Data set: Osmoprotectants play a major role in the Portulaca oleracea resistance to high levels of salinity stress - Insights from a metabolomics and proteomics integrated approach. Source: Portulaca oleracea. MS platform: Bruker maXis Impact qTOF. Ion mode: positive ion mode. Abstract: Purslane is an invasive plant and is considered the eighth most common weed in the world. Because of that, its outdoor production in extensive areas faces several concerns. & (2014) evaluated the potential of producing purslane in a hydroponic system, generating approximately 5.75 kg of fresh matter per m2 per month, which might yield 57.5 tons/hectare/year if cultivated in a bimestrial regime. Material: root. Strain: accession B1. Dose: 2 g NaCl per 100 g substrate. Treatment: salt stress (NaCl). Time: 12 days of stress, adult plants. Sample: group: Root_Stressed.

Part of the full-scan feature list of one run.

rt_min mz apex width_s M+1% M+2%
0.76 245.0 7.1e3 3 - -
0.76 641.9 7.0e3 3 - -
0.76 92.0 6.6e3 4 - -
0.76 287.0 6.5e3 3 - -
0.76 301.1 5.7e3 3 - -
0.76 98.0 5.3e3 3 - -
0.76 642.9 5.2e3 3 50 -
0.76 268.9 4.5e3 3 - -
0.76 428.9 4.2e3 3 - -
0.76 303.1 4.0e3 3 - -
0.76 526.9 3.9e3 3 - -
0.76 289.0 3.8e3 3 - -
0.76 442.0 3.7e3 3 - -
0.76 184.0 3.6e3 3 - -
0.76 516.9 3.0e3 2 - -
0.76 288.0 3.0e3 3 - -
0.76 412.9 2.9e3 3 - -
0.76 87.0 3.9e4 4 - -
0.76 88.5 3.8e4 5 - -
0.76 110.0 2.8e4 4 - -
0.76 170.1 2.8e4 4 21 20
0.76 82.5 1.6e4 4 - -
0.76 89.0 1.6e4 5 - -
0.76 117.0 1.4e4 4 - -
0.76 183.0 9.7e3 3 - -
0.76 108.6 7.3e3 5 - -
0.76 141.0 7.0e3 4 - -
0.76 89.5 7.0e3 5 - -
0.76 83.0 5.4e3 3 - -
0.76 97.0 5.3e3 2 - -
0.76 112.0 4.8e3 4 - -
0.76 333.0 4.6e3 3 - -
0.76 202.0 4.2e3 3 - -
0.76 84.0 4.2e3 3 - -
0.76 443.0 4.1e3 3 46 -
0.76 430.9 3.2e3 3 46 -
0.76 90.5 2.9e3 4 - -
0.77 99.0 1.5e4 3 - -
0.77 80.5 1.3e4 5 - -
0.77 100.1 1.1e4 5 - -
0.77 167.1 4.6e3 5 - -
0.77 101.0 3.4e3 4 - -
0.80 142.0 2.9e3 3 - -
0.81 288.9 4.0e3 2 - -
0.81 130.1 3.7e3 2 - -
0.82 272.9 3.3e3 6 - -
0.82 320.9 3.0e3 2 - -
0.83 91.0 1.5e4 3 - -
0.83 514.9 6.2e3 3 - -
0.83 310.9 4.5e3 3 - -
0.84 227.0 1.7e4 3 - -
0.84 378.9 1.5e4 3 - -
0.84 598.8 8.4e3 3 - -
0.84 81.0 6.4e3 5 - -
0.84 886.8 6.0e3 3 - -
0.84 362.9 5.8e3 3 - -
0.84 650.9 5.3e3 3 - -
0.84 870.8 3.9e3 3 - -
0.84 786.8 3.7e3 3 - -
0.84 954.7 3.3e3 3 - -
0.85 258.9 6.9e4 3 4 13
0.85 242.9 5.2e4 3 5 8
0.85 122.9 3.0e4 3 - -
0.85 394.9 2.3e4 3 - -
0.85 462.9 2.1e4 3 8 18
0.85 478.8 1.7e4 3 - -
0.85 446.9 1.4e4 3 - -
0.85 190.9 1.2e4 3 - -
0.85 107.0 1.1e4 3 - -
0.85 530.8 9.6e3 3 - -
0.85 734.8 8.5e3 3 16 28
0.85 326.9 7.7e3 3 - -
0.85 546.8 7.5e3 3 - -
0.85 682.8 7.3e3 3 - -
0.85 159.0 7.2e3 3 - -
0.85 342.9 6.9e3 2 - -
0.85 666.8 6.9e3 3 - -
0.85 818.8 6.9e3 3 33 -
0.85 802.8 6.3e3 2 - -
0.85 582.9 6.1e3 3 - -
0.85 206.9 5.9e3 2 - -
0.85 902.7 4.9e3 3 43 -
0.85 718.8 4.8e3 3 - -
0.85 412.8 4.7e3 3 - -
0.85 396.9 4.4e3 3 - -
0.85 480.8 3.9e3 3 - -
0.85 970.7 3.2e3 2 - -
0.85 274.9 5.0e4 3 4 26
0.85 410.8 1.4e4 3 - -
0.85 494.8 8.5e3 2 - -
0.85 614.8 7.7e3 3 - -
0.85 750.8 7.7e3 3 - -
0.85 290.8 7.6e3 3 - -
0.85 766.8 5.7e3 3 - -
0.85 426.8 5.2e3 3 - -
0.85 124.9 5.2e3 3 - -
0.85 698.8 4.8e3 2 - -
0.85 834.7 4.8e3 3 32 -
0.85 630.8 4.8e3 3 - -
0.85 430.9 4.5e3 3 - -
